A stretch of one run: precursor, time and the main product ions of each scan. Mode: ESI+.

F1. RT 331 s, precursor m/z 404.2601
ions = [(109.098,91),(123.083,84),(136.072,70),(184.076,59),(192.140,81),(192.187,100),(201.923,52),(213.110,54),(227.163,88),(266.204,26),(280.350,35),(291.164,51),(295.943,58),(307.214,74),(309.874,84),(349.225,62),(353.275,77),(354.195,83),(369.242,100),(370.233,59),(381.174,49),(387.271,74),(400.167,43)]

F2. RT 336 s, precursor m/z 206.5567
ions = [(97.066,19),(105.032,75),(160.989,20),(178.995,15),(195.051,100),(197.011,43),(204.067,29)]

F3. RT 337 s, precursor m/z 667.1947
ions = [(138.023,14),(193.120,12),(209.113,13),(221.114,12),(243.131,13),(264.155,12),(266.214,18),(267.162,18),(274.174,21),(327.237,11),(332.226,14),(335.222,17),(337.109,37),(351.220,18),(351.264,11),(353.078,100),(354.080,24),(355.071,15),(355.080,14),(355.273,14),(356.079,10),(362.058,12),(370.159,14),(371.074,13),(373.228,10),(387.038,13),(409.269,11),(411.331,11),(435.342,15),(449.964,14),(453.267,11),(517.057,20),(572.371,10),(636.460,12),(641.259,14),(654.338,15)]

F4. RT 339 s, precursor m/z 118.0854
ions = [(118.034,25),(118.085,100)]

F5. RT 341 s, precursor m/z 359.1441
ions = [(105.034,15),(130.987,12),(143.087,35),(149.060,26),(163.073,100),(164.875,6),(183.133,24),(203.125,23),(208.963,20),(240.127,28),(256.245,19),(257.124,25),(268.988,17),(272.124,20),(278.214,17),(299.159,19),(322.258,26),(325.241,40),(341.122,18),(341.240,19),(343.122,26),(343.244,13),(349.972,30),(357.314,18)]

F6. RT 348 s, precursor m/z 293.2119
ions = [(90.975,39),(97.005,3),(107.963,26),(151.129,31),(159.106,31),(161.094,24),(177.125,20),(187.128,23),(221.116,20),(223.068,28),(226.946,26),(250.939,29),(257.210,19),(275.192,28),(277.204,31),(293.210,100)]

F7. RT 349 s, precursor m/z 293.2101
ions = [(81.075,72),(93.071,46),(99.088,78),(106.069,75),(109.094,83),(114.921,85),(119.986,8),(145.099,47),(149.096,83),(149.135,64),(151.115,57),(159.114,64),(162.127,75),(165.092,78),(169.166,79),(194.160,99),(195.106,100),(203.105,75),(221.121,46),(244.214,63),(247.081,57),(288.075,60)]

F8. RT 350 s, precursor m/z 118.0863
ions = [(116.961,3),(118.047,14),(118.086,100)]

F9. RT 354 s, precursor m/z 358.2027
ions = [(90.975,20),(93.069,22),(105.030,24),(119.082,7),(121.099,46),(129.069,19),(131.084,26),(134.067,24),(163.073,100),(209.136,28),(213.093,33),(220.935,22),(224.924,32),(229.033,28),(238.212,22),(239.106,27),(246.231,14),(259.056,26),(263.129,31),(275.044,34),(276.205,37),(281.090,13),(281.145,31),(281.220,15),(281.263,21),(288.920,24),(292.305,20),(294.303,33),(301.129,27),(301.181,23),(307.147,18),(340.264,24),(341.232,22),(342.232,29),(356.274,22)]

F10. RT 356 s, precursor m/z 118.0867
ions = [(118.039,18),(118.085,100),(118.278,4)]

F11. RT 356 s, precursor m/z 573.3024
ions = [(109.100,24),(125.093,43),(127.118,26),(136.934,37),(143.111,29),(153.089,23),(173.134,29),(191.108,27),(219.139,24),(224.245,22),(225.123,27),(227.160,34),(234.049,28),(249.122,25),(267.157,29),(275.166,21),(278.204,31),(297.182,25),(313.272,100),(313.315,27),(317.200,30),(329.218,22),(384.360,19),(393.222,20),(411.746,21),(431.291,24),(445.316,24),(495.330,20),(509.337,22),(509.822,21),(536.326,19),(540.353,21),(553.337,20),(555.298,39),(556.266,20),(557.361,20)]

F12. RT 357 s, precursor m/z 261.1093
ions = [(99.082,45),(109.065,40),(167.065,44),(184.095,19),(185.102,35),(194.928,35),(217.181,54),(257.015,45),(261.109,100)]

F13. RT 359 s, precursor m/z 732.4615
ions = [(99.044,85),(123.045,74),(133.086,78),(147.132,75),(194.135,71),(200.952,67),(222.125,71),(223.109,100),(255.135,60),(261.127,83),(262.207,75),(265.122,64),(270.945,90),(279.190,61),(302.926,86),(313.120,68),(319.225,81),(358.876,64),(367.148,62),(371.246,67),(380.201,68),(383.301,68),(419.996,64),(487.306,74),(493.805,83),(501.236,61),(521.319,69),(543.250,74),(543.361,93),(574.356,69),(595.777,89),(653.524,94),(699.437,67),(713.414,74),(729.909,62),(730.445,68)]

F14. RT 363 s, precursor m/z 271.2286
ions = [(95.090,61),(97.103,64),(119.019,100),(121.101,52),(137.136,71),(170.061,7),(189.107,57),(201.051,48),(202.112,7),(224.212,59),(236.234,55),(251.207,59),(252.213,76),(253.183,48),(256.162,39),(269.144,63)]

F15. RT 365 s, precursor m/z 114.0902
ions = [(97.066,44),(114.093,100)]

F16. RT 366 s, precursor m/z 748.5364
ions = [(89.076,45),(117.090,66),(133.061,37),(135.123,34),(196.184,46),(226.947,26),(247.159,27),(310.214,36),(345.191,25),(347.189,32),(350.251,27),(351.260,41),(356.218,29),(387.190,38),(397.206,32),(415.231,26),(436.263,25),(452.256,27),(453.131,24),(455.135,25),(467.328,34),(495.294,25),(542.318,24),(550.497,34),(556.835,38),(588.182,27),(592.215,31),(601.330,33),(669.450,24),(679.409,26),(687.057,29),(712.432,32),(729.413,26),(731.513,25),(733.477,28),(748.537,100)]

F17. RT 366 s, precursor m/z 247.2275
ions = [(89.065,43),(95.966,4),(107.072,100),(140.078,25),(141.172,52),(175.075,12),(204.087,28),(205.016,25),(235.145,35)]

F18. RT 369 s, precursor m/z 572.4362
ions = [(89.059,70),(90.060,54),(90.977,57),(125.056,40),(127.111,68),(131.073,42),(134.090,55),(141.167,81),(154.096,49),(175.112,64),(216.920,65),(225.103,77),(231.102,63),(231.138,57),(239.238,47),(247.137,46),(259.206,56),(261.101,46),(280.887,41),(295.129,77),(307.186,42),(327.187,67),(365.140,100),(369.280,41),(397.206,62),(399.253,42),(415.178,60),(498.325,52),(528.327,62),(535.351,49),(545.378,60),(555.425,81),(556.404,53),(556.502,63),(556.901,49),(570.318,44)]

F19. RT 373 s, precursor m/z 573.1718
ions = [(111.042,10),(111.084,13),(133.090,17),(146.065,12),(149.057,15),(152.121,13),(163.078,14),(172.873,14),(173.097,13),(189.129,13),(206.234,12),(227.163,9),(233.076,10),(245.144,11),(277.141,10),(278.188,12),(303.223,11),(307.270,10),(313.268,11),(321.206,13),(328.256,10),(332.284,11),(357.273,13),(359.075,13),(365.132,10),(381.089,9),(387.179,10),(407.088,10),(437.248,11),(437.310,10),(440.225,13),(443.208,10),(460.145,10),(495.316,14),(510.311,9),(573.173,100)]

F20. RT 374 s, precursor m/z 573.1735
ions = [(108.091,52),(121.101,43),(125.107,30),(127.112,31),(131.071,38),(142.095,36),(147.081,52),(151.074,41),(183.101,45),(189.045,50),(223.136,32),(235.023,38),(278.931,31),(279.237,56),(290.168,38),(293.209,44),(299.049,46),(299.926,44),(324.947,30),(361.226,32),(372.154,32),(381.085,32),(383.102,32),(391.167,32),(399.197,35),(432.266,35),(435.284,31),(452.142,39),(508.463,47),(509.333,33),(521.360,33),(539.374,37),(541.370,32),(555.374,32),(570.383,34),(573.171,100)]

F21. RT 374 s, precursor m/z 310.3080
ions = [(105.068,68),(117.092,77),(118.088,90),(135.045,72),(147.115,67),(165.062,80),(181.019,99),(183.100,52),(186.197,100),(201.847,78),(204.110,48),(211.121,75),(211.170,58),(232.155,35),(239.798,9),(271.144,58),(272.994,45),(280.131,51),(286.872,35),(291.188,38),(293.172,59),(293.281,75),(294.048,94)]

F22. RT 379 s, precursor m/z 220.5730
ions = [(90.976,31),(105.035,100),(115.056,23),(160.988,30),(163.079,55),(179.005,43),(200.066,42),(209.063,64),(215.021,23),(216.022,36),(218.066,27),(219.054,33)]

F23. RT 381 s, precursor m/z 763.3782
ions = [(135.116,7),(140.069,5),(146.977,5),(155.100,7),(173.092,5),(203.043,5),(205.096,5),(221.056,9),(249.083,5),(258.132,4),(299.166,5),(320.288,6),(321.143,12),(322.160,6),(341.262,4),(365.134,23),(365.193,4),(367.139,6),(382.103,4),(384.773,4),(399.246,5),(400.140,5),(419.984,5),(421.233,100),(422.237,29),(423.241,13),(424.250,5),(435.110,4),(505.165,5),(557.324,4),(559.325,5),(600.322,5),(708.290,4),(726.523,5),(745.533,4),(750.051,5)]

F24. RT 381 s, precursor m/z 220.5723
ions = [(105.034,43),(106.036,46),(126.997,4),(160.995,40),(163.073,36),(179.000,24),(179.109,38),(197.013,29),(205.253,25),(209.065,100),(215.020,28),(216.028,39),(218.075,12)]

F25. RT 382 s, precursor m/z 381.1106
ions = [(131.064,12),(141.127,80),(142.074,66),(251.081,36),(279.200,60),(287.121,100),(339.146,74),(363.307,82),(366.284,82),(379.140,76)]

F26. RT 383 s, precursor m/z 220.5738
ions = [(103.123,5),(105.035,96),(145.132,55),(161.000,40),(163.075,47),(165.051,38),(196.101,63),(197.990,52),(209.061,100),(209.113,26),(210.833,5),(215.021,39)]

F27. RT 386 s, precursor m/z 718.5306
ions = [(88.051,24),(133.086,34),(134.092,15),(144.109,19),(173.142,24),(193.122,16),(209.075,17),(209.124,17),(221.133,17),(225.011,17),(245.153,14),(250.152,19),(253.094,17),(275.198,22),(289.166,18),(307.144,16),(337.194,16),(343.244,23),(345.165,15),(357.228,17),(357.735,23),(365.125,16),(413.199,15),(473.368,19),(491.320,15),(497.203,21),(503.306,17),(577.303,15),(579.373,15),(675.259,17),(682.599,15),(695.294,15),(697.271,14),(701.498,18),(715.452,17),(718.529,100)]

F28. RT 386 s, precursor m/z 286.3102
ions = [(139.146,21),(156.171,25),(193.200,17),(205.130,37),(207.134,17),(220.938,4),(221.192,12),(235.206,6),(241.123,21),(256.923,14),(286.309,100)]

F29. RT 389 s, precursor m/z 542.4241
ions = [(81.891,38),(127.111,34),(133.089,40),(135.149,32),(143.108,43),(147.081,52),(152.990,31),(163.108,31),(177.111,41),(177.154,46),(189.121,36),(207.137,46),(217.087,28),(219.127,41),(240.149,31),(241.213,30),(273.010,43),(281.243,30),(287.258,31),(292.237,42),(302.148,32),(309.189,42),(338.034,29),(353.174,39),(367.220,38),(385.257,36),(395.247,43),(451.314,29),(479.395,30),(486.841,37),(517.201,38),(525.399,100),(526.393,29),(530.266,41),(540.385,43),(542.422,72)]

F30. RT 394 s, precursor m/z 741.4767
ions = [(133.097,42),(140.062,35),(175.102,35),(177.109,31),(222.140,31),(227.172,28),(265.307,38),(266.987,32),(309.175,32),(320.989,30),(327.187,32),(327.245,38),(373.187,43),(373.229,32),(375.194,30),(401.796,34),(455.208,36),(459.285,29),(460.845,34),(483.369,97),(492.291,34),(517.206,36),(549.393,37),(577.820,31),(604.069,30),(640.831,41),(644.493,100),(644.550,38),(646.495,32),(649.462,29),(669.991,69),(688.435,31),(691.468,32),(693.959,31),(702.400,35),(741.484,37)]

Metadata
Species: Homo sapiens
Instrument: maXis
Treatment: personal products resumed
Material: skin swab, Foot
Clinical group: healthy
Time: week 8
Method: C18 positive ESI, maXis Q-TOF
Data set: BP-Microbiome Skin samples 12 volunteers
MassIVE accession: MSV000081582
